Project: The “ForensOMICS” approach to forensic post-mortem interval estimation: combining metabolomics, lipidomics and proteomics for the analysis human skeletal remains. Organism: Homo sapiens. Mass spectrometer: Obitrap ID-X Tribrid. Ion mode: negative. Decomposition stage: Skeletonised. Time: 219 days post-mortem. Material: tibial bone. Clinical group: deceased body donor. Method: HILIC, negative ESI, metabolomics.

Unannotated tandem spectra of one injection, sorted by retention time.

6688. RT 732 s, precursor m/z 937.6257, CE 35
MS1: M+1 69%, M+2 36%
892.6211:100
760.5234:14
876.5960:7
541.7521:7
362.8146:6
124.1555:4
109.9140:4
119.0186:4

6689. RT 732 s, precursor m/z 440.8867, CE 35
174.9551:100
304.9122:76
146.9603:20
217.7762:12
430.4056:10

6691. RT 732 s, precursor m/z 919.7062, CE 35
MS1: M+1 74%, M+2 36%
742.6061:100
874.7017:41
741.6035:20
610.5103:4
609.5088:2
292.9358:1
465.0805:1
104.8639:1

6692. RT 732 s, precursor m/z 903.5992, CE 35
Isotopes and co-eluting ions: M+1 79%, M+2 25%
112.9849:100
662.0919:65
581.7553:65
410.7886:62
803.9457:62
538.2219:59
288.0651:58
442.4606:52
106.9136:39
92.8640:27

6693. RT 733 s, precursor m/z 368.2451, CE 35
324.0916:100
224.0759:53
116.9090:28

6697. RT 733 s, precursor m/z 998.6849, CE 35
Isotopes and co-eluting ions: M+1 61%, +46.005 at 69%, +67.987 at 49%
820.5831:100
892.6196:23
683.5173:18
858.8312:17
637.5591:16
433.9598:15
802.3059:15
104.9521:12
193.8584:12
163.0174:11
127.0674:10
107.9016:9

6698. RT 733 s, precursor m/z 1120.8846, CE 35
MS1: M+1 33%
942.7828:100
600.9684:11
391.7370:10
245.2133:10
302.7847:10
185.0792:9
365.2089:9
192.1823:9
144.0903:8
154.0036:8
121.1520:7
107.0637:5

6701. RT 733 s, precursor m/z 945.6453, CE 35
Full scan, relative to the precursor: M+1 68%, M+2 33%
112.9852:100
577.0525:54
672.8342:53
700.6153:49
730.2073:48
145.8777:39
194.0323:36
151.8650:36
129.8777:34
124.1302:32
124.1248:30
108.8792:28

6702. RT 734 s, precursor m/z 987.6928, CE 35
941.7797:100
687.4878:5
112.9851:5
819.5857:4
751.2637:3
300.9968:2
152.8748:2
159.8720:2
109.0205:2
128.8856:2

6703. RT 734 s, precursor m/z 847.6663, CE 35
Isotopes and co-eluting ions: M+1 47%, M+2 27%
669.5657:100
801.6613:50
627.5176:39
801.7393:16
836.2726:15
449.5389:12
305.9608:12
187.7753:10
162.9408:10
94.0302:7

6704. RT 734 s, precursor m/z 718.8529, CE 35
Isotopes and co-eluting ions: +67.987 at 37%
174.9564:100
242.9433:72
672.3591:46
312.2464:30
180.0695:30
567.2900:29
398.8297:29
510.8698:29
219.7462:28
369.3360:28
642.1458:27
82.1136:27
689.7386:26
426.6962:26

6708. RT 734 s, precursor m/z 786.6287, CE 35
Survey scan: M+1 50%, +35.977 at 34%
786.6281:100
174.9552:14
706.7748:11
730.0638:11
378.9152:11
340.2692:11
104.9386:10
595.6396:9
221.9225:9
191.9036:8
178.8655:8
123.0158:7
155.0118:7

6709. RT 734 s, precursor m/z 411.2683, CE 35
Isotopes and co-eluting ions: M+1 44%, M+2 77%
78.9183:100
321.2446:96
196.0173:82
334.3359:82
117.0084:78
331.8973:71
142.9885:71

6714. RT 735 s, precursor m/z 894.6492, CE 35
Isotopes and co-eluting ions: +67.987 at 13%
542.5607:100
682.5107:92
510.8016:84
522.1383:78
806.6299:77
369.7202:76
753.9387:75
640.8829:74
548.8766:70
421.7516:70
752.3384:68
402.7034:68
338.3025:68
310.7764:68

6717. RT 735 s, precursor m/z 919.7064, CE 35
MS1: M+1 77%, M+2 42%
742.6067:100
874.7022:43
741.6046:18
610.5095:3
854.9687:2
491.2858:1
458.7698:1
228.2761:1
418.7536:1
351.8803:1
104.8752:1
239.0651:1
171.8819:1
742.5459:1

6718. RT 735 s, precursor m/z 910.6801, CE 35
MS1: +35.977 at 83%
473.7956:100
594.3526:95
233.1951:94
493.1876:87
792.9221:86
151.8416:82
194.2153:79
224.9692:75
150.9251:74
124.9369:73
171.1295:62
113.9210:60

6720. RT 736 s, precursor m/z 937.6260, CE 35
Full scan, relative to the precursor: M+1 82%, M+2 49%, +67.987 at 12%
892.6218:100
554.3215:7
533.5518:6
527.2946:6
434.0670:6
546.9505:6
171.9712:6
438.8353:5
614.6100:5
214.9283:5
149.9210:5
189.0388:5
184.0396:4

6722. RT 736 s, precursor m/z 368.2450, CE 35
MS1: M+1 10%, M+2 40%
296.0970:100
324.0907:89
224.0764:74
165.9682:44
226.2209:43
108.1435:42
197.0329:42
69.9352:39
70.0831:37

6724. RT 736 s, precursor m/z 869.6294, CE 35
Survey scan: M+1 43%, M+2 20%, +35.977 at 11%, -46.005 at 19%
791.3093:100
562.2255:94
735.2528:93
407.7893:86
248.7831:85
104.9574:83
255.1664:75
252.1513:68
140.9475:66
140.1192:66
129.1571:59
92.0074:41

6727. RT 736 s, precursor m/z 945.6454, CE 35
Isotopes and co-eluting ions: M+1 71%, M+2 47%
112.9850:100
816.1338:50
609.5402:46
612.3644:46
652.1363:45
381.9544:44
252.9511:39
199.0543:38
222.9488:37
190.9168:34
145.9182:32
131.0797:30
104.8610:27
109.0004:23

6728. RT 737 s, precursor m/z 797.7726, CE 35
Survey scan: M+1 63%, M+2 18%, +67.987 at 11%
797.7722:100
255.2313:35
619.4058:10
283.2624:7
590.2167:7
612.7850:6
227.1990:6
483.1050:6
372.3524:5
169.0696:5
385.2707:5
206.2376:5
193.1079:5
312.0621:5

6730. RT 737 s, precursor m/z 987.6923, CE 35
941.7799:100
819.5835:7
112.9848:4
795.7939:3
923.7629:3
867.3363:3
525.8575:3
307.1437:3
383.8929:3
196.0651:3
286.0146:2
455.9908:2
315.7894:2
180.1145:2

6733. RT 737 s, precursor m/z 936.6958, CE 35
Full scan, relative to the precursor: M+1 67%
173.4053:100
282.2215:7
153.3958:6
136.1183:6
142.4678:6
148.7481:5
120.5445:5
119.6165:5
140.3665:5
128.3053:4
116.5089:4
94.3446:4
106.2815:4
102.9287:4

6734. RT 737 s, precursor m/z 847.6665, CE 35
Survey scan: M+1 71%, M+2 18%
801.6604:100
669.5635:73
627.5181:67
299.3560:20
302.3702:18
168.8271:16
104.9094:15
133.0169:14
142.9325:13
185.9868:13
95.9288:8

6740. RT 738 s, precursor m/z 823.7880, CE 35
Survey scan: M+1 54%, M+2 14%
823.7865:100
255.2313:34
777.5325:30
281.2464:20
127.0045:10
532.9779:10
265.9347:10
377.8415:10
283.2626:10
622.4991:9
152.9210:8
140.9793:8
120.0107:7
103.9107:7

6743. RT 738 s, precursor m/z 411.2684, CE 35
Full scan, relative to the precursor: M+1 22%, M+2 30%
173.4036:100
78.9183:26
104.9771:15
97.6128:15
122.4484:14
147.1928:13
76.3159:13
154.4826:13

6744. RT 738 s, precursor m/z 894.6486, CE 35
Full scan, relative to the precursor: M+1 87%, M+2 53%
450.0758:100
458.1170:98
529.7930:95
542.1187:93
254.0360:92
269.1631:87
194.9791:81
172.9586:77
228.7445:77
100.9446:51

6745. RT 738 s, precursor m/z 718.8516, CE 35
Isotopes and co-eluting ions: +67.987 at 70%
174.9563:100
378.9179:51
242.9432:32
310.9305:30
672.3649:30
438.2294:26
396.9504:26
654.9609:25
308.2520:25
117.9732:25
122.8406:23
427.3822:23
82.9235:22

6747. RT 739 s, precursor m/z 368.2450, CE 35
324.0916:100
296.0971:46
224.0754:34
134.9416:26
353.8609:25
100.0206:23

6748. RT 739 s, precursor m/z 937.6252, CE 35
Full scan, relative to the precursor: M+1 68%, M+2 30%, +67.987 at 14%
892.6217:100
760.5255:13
598.7131:9
865.6646:9
553.6107:9
340.3489:9
841.3683:8
237.9856:8
175.2124:8
230.0000:7
216.9062:7
162.7954:7
179.8851:7
103.8833:5
